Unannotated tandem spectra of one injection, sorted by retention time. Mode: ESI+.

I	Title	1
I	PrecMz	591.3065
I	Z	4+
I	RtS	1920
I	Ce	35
Peak m/z,RA
530.0079,5
532.9067,5
537.4766,8
546.3777,6
550.9728,11
578.1368,7
662.2519,6
666.3257,6
672.2713,23
680.2955,4
684.3951,10
690.3137,9
700.7091,8
706.5342,14
710.6393,3
716.2007,6
722.2689,14
728.2546,19
732.3345,10
734.2526,31
738.2717,60
744.2612,100
949.3337,3
1836.7733,4
1952.6918,4
1956.8861,3
1981.0509,7
1993.6630,3

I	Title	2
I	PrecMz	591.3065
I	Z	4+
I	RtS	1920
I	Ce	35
Peak m/z,RA
494.3648,55
495.3102,9
547.1329,9
551.5942,16
575.5568,15
578.6789,9
583.0774,12
584.2606,28
662.7380,8
672.5037,13
673.2253,18
691.3959,61
692.4501,15
706.9620,7
722.7190,7
728.8763,24
732.9393,14
735.0179,35
738.8864,68
739.6843,10
744.8997,100
745.8895,11
937.5056,14
1038.6600,14
1940.4265,16
1952.4388,19
1962.1964,19
1995.8121,23

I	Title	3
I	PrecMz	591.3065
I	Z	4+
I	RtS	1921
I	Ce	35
Peak m/z,RA
530.0814,8
533.2926,5
537.5732,10
542.0300,7
546.6854,9
551.1558,13
578.0869,7
662.3822,9
666.1895,5
672.4749,23
680.1240,6
684.5286,11
690.4238,18
700.7973,7
706.2085,5
706.9319,8
716.4699,13
721.9634,5
722.5926,9
726.1888,5
728.3908,34
732.2856,16
734.4343,35
738.4352,67
744.4564,100
1966.0587,6
1989.6117,5
1997.2638,12

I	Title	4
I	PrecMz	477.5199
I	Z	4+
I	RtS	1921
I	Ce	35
Peak m/z,RA
462.3978,3
468.8665,2
525.1655,2
531.1860,34
548.7646,2
554.8660,11
569.2787,2
575.2237,3
583.3817,3
586.6082,15
592.5274,100
593.3029,4
601.9297,2
608.5314,4
630.9899,3
796.2054,19

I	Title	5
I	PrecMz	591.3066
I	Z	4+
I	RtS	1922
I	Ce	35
Peak m/z,RA
529.9576,8
533.2269,6
537.3890,12
542.2261,7
546.5302,6
550.8901,15
578.1370,7
634.5911,5
662.3896,15
666.1723,4
672.2888,23
680.2359,7
684.2164,11
690.2703,13
700.5883,7
706.3940,15
716.3520,11
722.2563,16
728.2664,24
732.2759,16
734.2568,27
738.3398,62
744.3452,100
1911.9889,14
1953.5248,11
1988.4728,4
1993.1176,4
1998.0607,12

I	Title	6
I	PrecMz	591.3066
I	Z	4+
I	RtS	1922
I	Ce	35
Peak m/z,RA
530.0691,7
537.5524,12
542.1979,4
546.6133,10
551.0756,12
578.1096,6
582.4410,4
662.3485,13
666.5211,6
672.4135,26
684.3807,9
690.3702,12
700.7416,4
706.5309,11
716.5190,11
722.5392,12
726.2905,5
728.4046,28
732.3752,13
734.4524,34
738.2776,63
739.0381,16
743.9100,12
744.5209,100
1931.9442,13
1986.3768,5
1995.2828,5
1999.4449,4

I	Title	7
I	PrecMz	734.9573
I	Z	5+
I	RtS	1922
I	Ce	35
Peak m/z,RA
556.9909,8
691.8537,15
695.4194,55
716.7437,3
827.1728,3
831.8088,6
842.1649,4
846.6526,5
847.4618,2
851.4269,4
854.4620,7
859.9839,2
864.3438,20
865.0107,6
868.3308,6
869.0215,100
869.9205,2
881.6206,2
1091.0604,4
1180.4398,4
1181.4183,2
1943.7526,14
1948.6893,4
1958.7294,8
1973.5660,6
1991.9613,6
1995.0446,7

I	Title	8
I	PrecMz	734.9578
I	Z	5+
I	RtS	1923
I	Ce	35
Peak m/z,RA
557.0496,7
665.5485,3
669.3901,2
691.8855,13
695.3908,59
714.0630,2
716.3273,3
787.4412,2
818.0882,2
827.0464,3
831.6290,5
842.2659,3
846.7254,6
854.1691,7
855.1147,2
859.8134,3
864.4634,30
868.9226,100
877.2057,2
881.4663,3
1048.3159,2
1090.8647,4
1180.4150,3
1181.1984,4
1881.2611,3
1997.0743,2

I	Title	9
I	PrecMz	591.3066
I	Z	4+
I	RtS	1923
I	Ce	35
Peak m/z,RA
494.3505,29
530.4537,6
537.9306,10
547.0616,12
551.3726,18
578.6609,9
583.0771,15
584.1990,23
662.8413,10
672.9608,25
684.8370,9
690.5977,8
691.3940,35
692.4869,8
707.0143,8
716.7866,7
723.0283,13
728.9756,26
732.6072,10
734.9603,35
738.8734,73
739.7431,8
744.8547,100
745.7666,11
937.6215,6
1953.0084,10
1986.8903,9
1991.5868,14

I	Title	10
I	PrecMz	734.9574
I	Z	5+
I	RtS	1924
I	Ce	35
Peak m/z,RA
557.1488,13
665.5795,3
687.9829,3
691.8459,21
695.4117,65
709.7160,2
715.3932,2
787.2887,4
818.3564,3
827.1460,4
831.3836,3
832.1398,3
842.0834,6
846.6989,7
851.8915,3
853.8733,3
854.5630,4
856.3214,5
860.2945,3
864.5141,28
868.4622,21
869.0711,100
881.5369,2
1090.9836,5
1180.3456,4
1181.1912,2
1979.5079,3
1988.2157,10

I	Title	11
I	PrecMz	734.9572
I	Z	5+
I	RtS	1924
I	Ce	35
Peak m/z,RA
557.0945,11
665.4348,2
691.7510,14
695.3522,52
806.5402,5
826.9149,2
831.6831,4
836.5771,2
846.6724,9
853.9908,3
854.7618,3
864.4360,24
868.2582,2
868.9074,100
870.0400,2
881.7319,3
1090.6520,3
1180.4341,5
1942.9208,7
1997.2924,5
1998.0365,3

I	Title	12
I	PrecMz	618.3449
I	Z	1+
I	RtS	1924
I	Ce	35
Peak m/z,RA
311.2593,8
329.2527,13
382.2401,4
383.1618,4
391.2507,3
396.2787,6
397.2595,2
398.1846,3
400.1910,18
406.2720,8
414.3400,8
424.2059,53
425.1450,3
442.1590,55
467.5361,3
485.3203,11
495.2936,67
496.3423,14
513.2203,100
582.2889,7
583.4062,2
600.2991,87
601.2837,7

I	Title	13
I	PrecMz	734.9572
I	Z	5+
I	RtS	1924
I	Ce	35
Peak m/z,RA
557.0765,7
688.3847,2
691.9330,14
695.5180,55
787.7242,3
806.5615,3
827.1634,3
831.6462,6
836.5276,2
842.0829,2
847.0641,5
854.0378,2
854.9057,5
860.1578,2
864.1696,12
864.7731,16
868.4208,6
869.0598,100
870.5595,2
1090.7736,5
1181.0603,3
1956.4109,3
1990.0822,2
1994.4098,4

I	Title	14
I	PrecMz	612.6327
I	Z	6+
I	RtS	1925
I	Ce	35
Peak m/z,RA
579.6657,4
665.4914,4
688.2505,3
691.7953,13
695.4046,100
696.4562,2
701.8819,2
705.5531,10
831.6614,7
1974.7181,4

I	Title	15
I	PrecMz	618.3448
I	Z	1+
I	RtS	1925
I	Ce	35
Peak m/z,RA
311.1509,11
329.1677,16
382.2125,4
383.1967,4
391.3017,5
396.2734,6
398.3292,3
399.6539,5
400.2888,17
406.2797,8
414.3057,10
424.2029,57
425.2155,3
442.2412,65
467.4031,2
468.2792,3
485.3657,14
495.2634,76
496.3300,15
513.3057,100
564.3291,2
582.3456,8
583.4479,2
600.3476,99
601.3640,5

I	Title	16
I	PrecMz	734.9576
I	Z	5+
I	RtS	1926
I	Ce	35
Peak m/z,RA
557.0640,9
691.8254,23
695.4293,54
787.5599,2
818.4625,2
827.1990,3
831.4603,3
836.4380,3
841.8999,2
842.5477,2
846.6025,6
853.9634,7
854.8480,3
859.9911,3
864.2236,14
864.8931,11
868.9666,100
881.5550,3
1090.6768,3
1180.8640,3
1931.7277,2
1942.6417,2
1963.2198,3

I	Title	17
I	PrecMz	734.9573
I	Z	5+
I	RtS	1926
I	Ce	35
Peak m/z,RA
557.0424,9
691.8339,14
695.3851,57
717.0320,2
818.2109,2
827.1602,3
831.5696,6
842.1516,5
846.7037,5
853.9035,3
854.5639,4
864.4234,25
868.3214,5
868.9517,100
1090.4916,3
1180.0355,3
1180.8398,3
1925.9929,2
1951.0594,2

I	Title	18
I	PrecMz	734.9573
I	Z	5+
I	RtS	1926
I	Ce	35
Peak m/z,RA
557.0882,7
691.6509,6
692.2542,8
695.4621,57
709.5548,2
717.1746,2
804.8310,2
831.7559,5
832.5270,3
842.0494,2
846.6928,6
854.6629,2
856.9909,2
860.0698,3
864.3759,18
865.1769,4
868.3848,3
869.0464,100
1090.4940,4
1180.9324,4
1933.6400,6
1976.7670,4
1985.2150,5
1986.6879,11
1988.4235,5
1995.4022,4
1999.2878,13

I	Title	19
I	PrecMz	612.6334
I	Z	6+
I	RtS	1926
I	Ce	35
Peak m/z,RA
579.7172,5
665.5605,5
685.9152,2
688.2423,5
691.8356,13
695.4164,100
702.1891,3
705.5789,10
831.4982,4
832.1891,2

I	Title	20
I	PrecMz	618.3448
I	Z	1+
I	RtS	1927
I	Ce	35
Peak m/z,RA
311.0666,12
329.2213,14
382.2028,2
383.1556,4
391.1982,4
396.2031,8
400.3124,19
406.2770,10
414.3098,8
424.1984,59
425.2229,3
442.2045,67
467.2292,3
469.3179,3
485.2535,14
495.2534,94
496.2206,16
513.2628,100
564.4464,2
582.3960,9
583.5319,3
600.3293,94
601.3768,6

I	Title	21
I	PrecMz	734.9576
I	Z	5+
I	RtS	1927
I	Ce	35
Peak m/z,RA
557.0805,10
662.0550,4
688.7606,3
691.7674,22
692.5585,4
695.4727,66
818.2318,3
831.9665,4
842.2128,6
846.3068,3
846.9103,5
854.1927,4
855.4341,3
864.1472,11
864.8462,22
868.5740,31
869.2062,100
1090.8494,4
1180.2925,3
1180.9211,3
1886.0707,8
1889.2135,3
1903.9901,4
1951.1721,5
1958.2784,5
1967.2931,4
1970.9054,3
1984.4857,7

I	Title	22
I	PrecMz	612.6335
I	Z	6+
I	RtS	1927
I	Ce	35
Peak m/z,RA
579.7430,7
662.0438,2
665.4604,5
685.7538,2
688.1906,4
691.7821,13
695.4008,100
696.3489,2
701.9572,3
705.5164,10
806.5518,3
831.4057,5
1973.0354,2

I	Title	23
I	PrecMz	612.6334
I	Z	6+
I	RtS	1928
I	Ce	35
Peak m/z,RA
579.6302,4
602.6776,2
665.4658,3
685.7693,2
688.0982,3
691.7578,11
695.3167,100
696.3644,4
701.8074,3
705.5112,11
831.6849,5
1990.4464,3
1995.8685,3

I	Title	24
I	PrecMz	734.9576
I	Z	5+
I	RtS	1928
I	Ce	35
Peak m/z,RA
557.0101,6
688.1428,3
691.7315,20
695.2631,44
706.3796,2
716.5713,3
806.4428,3
831.4934,7
842.2370,4
846.5667,7
853.9037,3
854.6449,5
859.9638,3
864.3458,22
868.8249,100
1047.9038,2
1091.0831,4
1180.8523,3
1906.8167,3
1952.7438,6
1968.1481,8
1976.9952,3
1978.1942,4
1984.6584,3
1993.6876,3
1995.7528,3

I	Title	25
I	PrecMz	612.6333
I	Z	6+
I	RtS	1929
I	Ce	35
Peak m/z,RA
579.7059,4
602.4698,5
665.6172,4
685.5342,2
688.1848,5
691.7989,11
695.3172,100
696.2134,2
702.1077,3
705.4692,9
831.7426,7
1946.7029,3
1968.6639,3
1998.9806,4

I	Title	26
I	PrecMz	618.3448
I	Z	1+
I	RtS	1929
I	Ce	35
Peak m/z,RA
311.2839,7
329.1693,12
382.2042,2
383.2281,3
391.2251,5
396.2432,5
397.3309,2
398.3524,2
400.1477,15
401.2864,4
406.2396,7
414.2723,7
424.2197,45
425.2200,12
442.1722,61
443.1934,14
469.3109,2
485.3356,10
486.4487,3
495.2762,54
496.2479,28
497.2699,3
513.2322,100
514.2593,24
582.3736,7
583.3318,3
600.3504,80
601.3610,34

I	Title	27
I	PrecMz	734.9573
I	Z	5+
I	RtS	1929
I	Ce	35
Peak m/z,RA
557.1458,8
665.8658,2
688.1998,3
691.8902,18
695.4525,56
696.6508,3
806.7137,3
827.2009,4
831.7909,3
842.1191,3
846.6391,6
853.7850,3
854.5917,4
864.0922,8
864.7007,19
868.4612,9
869.1077,100
1090.7942,4
1180.2290,2
1181.4082,3
1966.5465,5
1967.4086,5
1977.3392,2
1989.3715,5
1993.4506,3

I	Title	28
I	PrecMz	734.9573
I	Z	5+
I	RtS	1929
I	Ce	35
Peak m/z,RA
556.9064,5
557.5634,3
691.7463,13
695.2367,51
695.9331,3
706.3843,3
716.6988,4
806.3329,5
826.9719,3
831.5394,6
841.7348,2
842.4670,3
846.5800,10
854.1196,4
859.7997,3
864.4395,19
868.8300,100
881.5693,4
1090.5695,5
1180.3152,5
1946.6145,4
1966.0865,2
1984.6769,5
1988.6208,3
1990.1068,2
1996.5707,5

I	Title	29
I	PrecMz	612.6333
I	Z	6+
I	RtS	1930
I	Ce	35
Peak m/z,RA
579.6862,4
665.5925,4
688.0665,3
691.8603,13
695.4476,100
697.2315,2
701.6609,3
702.3105,3
705.5663,15
831.7413,7
1959.7346,2

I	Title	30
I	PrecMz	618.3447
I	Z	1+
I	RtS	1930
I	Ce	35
Peak m/z,RA
311.1418,7
329.1951,11
382.2222,2
383.2345,2
391.1991,5
396.1998,5
397.2823,2
398.3853,3
400.1635,13
401.2536,3
406.1904,6
414.2770,9
424.2162,48
425.2091,13
442.1729,59
443.1903,12
468.2021,3
485.2646,10
486.3099,3
495.2559,58
496.2351,28
497.2249,4
513.2584,100
514.3495,24
582.3254,6
583.4042,4
600.3422,77
601.3644,32

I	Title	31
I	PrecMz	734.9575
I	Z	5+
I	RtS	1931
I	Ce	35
Peak m/z,RA
557.0517,9
665.3715,2
688.1868,3
691.7325,16
695.2432,50
716.4250,5
717.2224,2
722.7151,3
818.3980,4
826.9661,3
831.4543,4
842.2742,3
846.6318,6
853.9060,4
854.5734,6
856.3261,3
864.2748,23
868.7824,100
869.4910,3
1090.6438,3
1180.4346,4
1911.3357,6
1917.6438,3
1928.9275,9
1959.8790,2
1966.3065,3
1982.5989,2
1986.8661,3

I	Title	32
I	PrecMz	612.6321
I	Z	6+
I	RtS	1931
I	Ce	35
Peak m/z,RA
576.6595,2
579.6232,4
602.5225,2
665.5266,4
682.5993,2
685.4601,2
688.1638,4
691.8306,13
695.3237,100
696.4760,2
701.8976,3
705.4977,10
827.0610,3
831.6500,6
1989.9836,5

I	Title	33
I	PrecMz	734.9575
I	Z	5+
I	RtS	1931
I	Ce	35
Peak m/z,RA
557.1721,12
691.8281,18
695.6087,64
720.8401,3
787.6340,3
826.9330,3
831.8355,5
836.5535,3
846.6638,5
854.3409,7
864.6812,26
868.5168,22
869.1486,100
1090.7467,3
1180.4792,6
1181.2729,3
1879.7050,3
1953.8368,9
1958.8864,5
1975.5579,6
1976.5530,4
1978.8275,3
1985.3474,4
1985.9506,8
1987.0154,3
1989.4081,4
1997.4078,3
1999.2391,3

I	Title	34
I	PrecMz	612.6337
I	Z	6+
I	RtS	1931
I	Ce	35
Peak m/z,RA
579.6445,4
665.5143,3
688.3713,4
691.7910,15
695.3914,100
696.6394,3
702.0923,2
705.6638,10
831.6223,6
1977.7006,5
1985.0754,3

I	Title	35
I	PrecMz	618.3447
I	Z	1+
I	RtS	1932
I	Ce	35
Peak m/z,RA
311.1598,8
329.2067,11
382.2746,3
383.2874,2
391.3088,4
396.3032,5
397.2924,2
400.0858,14
401.2281,3
406.2651,7
414.2900,9
424.2072,51
425.2539,10
442.1862,66
443.2635,12
468.3574,2
478.1627,2
485.3146,10
486.4072,3
495.2851,57
496.2766,26
497.3909,3
513.2514,100
514.2822,20
582.3967,7
583.3717,4
600.3528,83
601.3469,31

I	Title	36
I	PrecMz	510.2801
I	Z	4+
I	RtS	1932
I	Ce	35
Peak m/z,RA
501.9326,3
598.7023,10
626.9974,3
630.4344,14
636.3705,100
796.3137,9
1799.9418,3
1995.2174,2

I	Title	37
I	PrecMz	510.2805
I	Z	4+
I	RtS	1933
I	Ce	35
Peak m/z,RA
470.4921,3
501.6672,2
598.5452,9
626.9352,3
630.3125,14
636.2551,100
637.0615,5
638.0617,2
674.6322,2
796.3199,12
1974.6390,4
1979.9054,3
1987.0336,15
1996.3619,5

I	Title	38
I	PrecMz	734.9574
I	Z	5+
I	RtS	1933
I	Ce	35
Peak m/z,RA
557.1929,9
688.3212,3
691.9223,14
694.8965,4
695.5400,65
717.2753,2
806.6686,4
831.7205,4
836.3043,2
842.3933,5
846.7158,7
848.1116,3
854.1378,5
855.0776,3
856.1138,3
860.2874,3
863.9916,7
864.6678,23
868.5099,10
869.1321,100
881.8809,4
1090.8208,4
1180.8296,3
1897.6476,3
1975.9822,2
1988.9412,2
1994.2125,3
1995.8663,3

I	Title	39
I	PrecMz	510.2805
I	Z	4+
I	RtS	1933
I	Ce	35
Peak m/z,RA
501.7690,3
532.6226,2
598.6971,6
627.0473,2
630.6087,17
636.4541,100
637.5240,2
796.2355,7
1915.3385,2
1974.0480,2
1979.9530,11

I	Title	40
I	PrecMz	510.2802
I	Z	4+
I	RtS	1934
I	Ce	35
Peak m/z,RA
598.5182,8
630.3663,16
636.2761,100
796.2458,11
1965.7074,3

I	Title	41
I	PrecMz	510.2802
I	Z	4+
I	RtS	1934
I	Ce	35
Peak m/z,RA
501.8157,2
532.5480,2
598.6599,8
626.9826,3
630.4284,16
635.6776,2
636.4133,100
638.1959,2
796.1012,6
796.8304,6
1997.9973,2

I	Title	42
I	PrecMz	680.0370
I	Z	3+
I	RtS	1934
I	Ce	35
Peak m/z,RA
444.3212,12
525.3879,8
531.3951,8
569.0573,14
598.6429,8
627.0421,19
630.3423,37
636.3848,69
668.7664,10
739.7519,7
787.4791,10
796.2960,55
797.0716,11
798.2156,78
799.1160,11
846.7675,7
852.8438,8
853.7132,22
854.7448,7
862.2979,41
863.1563,10
888.4531,12
897.3168,38
898.2038,11
953.9272,100
954.6775,16
1984.3871,6
1992.6166,7

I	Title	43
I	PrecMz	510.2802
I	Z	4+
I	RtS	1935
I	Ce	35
Peak m/z,RA
501.8323,4
532.5345,3
598.8917,7
630.5805,14
636.4325,100
796.3060,7
797.0975,2
1930.3290,3
1944.9293,3
1991.7421,4
1999.5496,2

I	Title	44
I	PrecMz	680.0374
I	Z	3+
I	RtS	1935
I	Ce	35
Peak m/z,RA
316.1458,7
444.3281,11
531.1891,6
568.9140,7
592.5056,5
626.9484,19
630.3075,22
636.2733,52
640.5461,6
668.6426,8
741.6844,6
787.0483,5
796.2748,47
798.2178,62
852.6241,9
853.4222,17
854.1960,8
862.3000,33
888.3668,14
897.3282,45
944.8557,7
953.8359,100
1915.1199,13
1975.3778,6
1981.1832,5
1986.6393,10
1991.9508,8
1997.0326,6

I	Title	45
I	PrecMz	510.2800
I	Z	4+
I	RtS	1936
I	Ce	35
Peak m/z,RA
501.8961,4
598.6955,8
626.9776,2
630.2555,12
630.9288,4
636.3971,100
637.6738,2
674.6640,2
796.2609,10
852.9304,3
1904.7174,4
1976.1199,3
1995.7352,3

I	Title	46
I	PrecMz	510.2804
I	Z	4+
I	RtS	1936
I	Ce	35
Peak m/z,RA
501.7202,2
532.5419,3
598.6516,9
630.2904,14
636.3017,100
674.7114,2
796.2899,13
1954.7209,2
1985.0383,10
1992.5685,3
1995.5023,5

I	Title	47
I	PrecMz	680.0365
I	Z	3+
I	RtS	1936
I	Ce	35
Peak m/z,RA
444.3125,10
531.4341,17
569.3369,13
626.9349,23
630.5450,33
636.4333,66
640.8045,10
668.5891,9
787.2272,15
796.3297,76
797.1985,13
798.0474,52
798.7450,45
853.2634,27
854.2462,21
862.3528,32
863.2537,9
888.0469,10
897.4642,55
953.8633,100
954.6685,23
1897.5032,9
1900.4484,31
1955.7550,8
1980.0922,22
1984.5919,44
1993.5170,22
1995.7092,11

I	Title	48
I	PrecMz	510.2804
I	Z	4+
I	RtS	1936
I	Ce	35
Peak m/z,RA
532.7397,2
598.7032,8
627.1753,4
630.5300,16
636.4528,100
796.2328,8
1955.1077,4

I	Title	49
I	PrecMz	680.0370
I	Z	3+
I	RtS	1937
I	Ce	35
Peak m/z,RA
444.3193,11
531.2675,9
569.1082,7
626.8793,22
630.3605,28
636.2684,53
668.5442,9
787.7562,6
796.2401,59
798.2194,80
852.8678,8
853.8499,21
862.1189,27
888.3095,15
897.2643,43
953.8596,84
1880.9851,6
1938.5372,9
1944.8107,15
1948.6096,11
1951.1864,8
1963.1038,20
1967.6945,31
1974.3248,13
1981.1794,15
1982.6741,100
1985.1819,11
1993.3121,16

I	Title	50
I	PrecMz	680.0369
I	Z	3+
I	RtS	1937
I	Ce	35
Peak m/z,RA
444.2681,7
531.2842,12
568.8300,9
569.8392,8
626.9953,22
630.3893,27
636.3903,68
668.7203,13
787.4608,9
796.3094,71
797.2840,10
798.2854,73
799.0646,12
852.8195,13
853.7913,17
854.7432,7
862.3891,27
888.3028,10
897.3769,41
898.2619,11
953.8772,100
954.6516,25
1970.2064,11
1982.7277,7
1987.1737,48
1990.3273,16
1996.1256,8
1997.3719,8

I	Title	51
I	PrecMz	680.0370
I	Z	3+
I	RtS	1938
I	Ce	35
Peak m/z,RA
316.2016,6
444.3642,10
531.1564,6
598.7562,6
620.9945,6
626.9974,13
630.3122,22
636.3503,46
640.5146,7
668.6599,8
787.2426,6
796.0174,36
796.7214,19
798.2440,71
853.0208,10
853.7684,21
862.3239,31
888.0717,7
888.6783,7
897.2143,38
953.8520,100
1868.7230,16
1909.8391,8
1966.8168,23
1973.0667,7
1974.1256,6
1994.3844,8
1998.5380,10

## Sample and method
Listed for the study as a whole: food metagenome, blank sample
Instrument: LTQ-FT (Thermo Fisher Scientific)
Sample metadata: food: Yogurt; organism: food metagenome
Title: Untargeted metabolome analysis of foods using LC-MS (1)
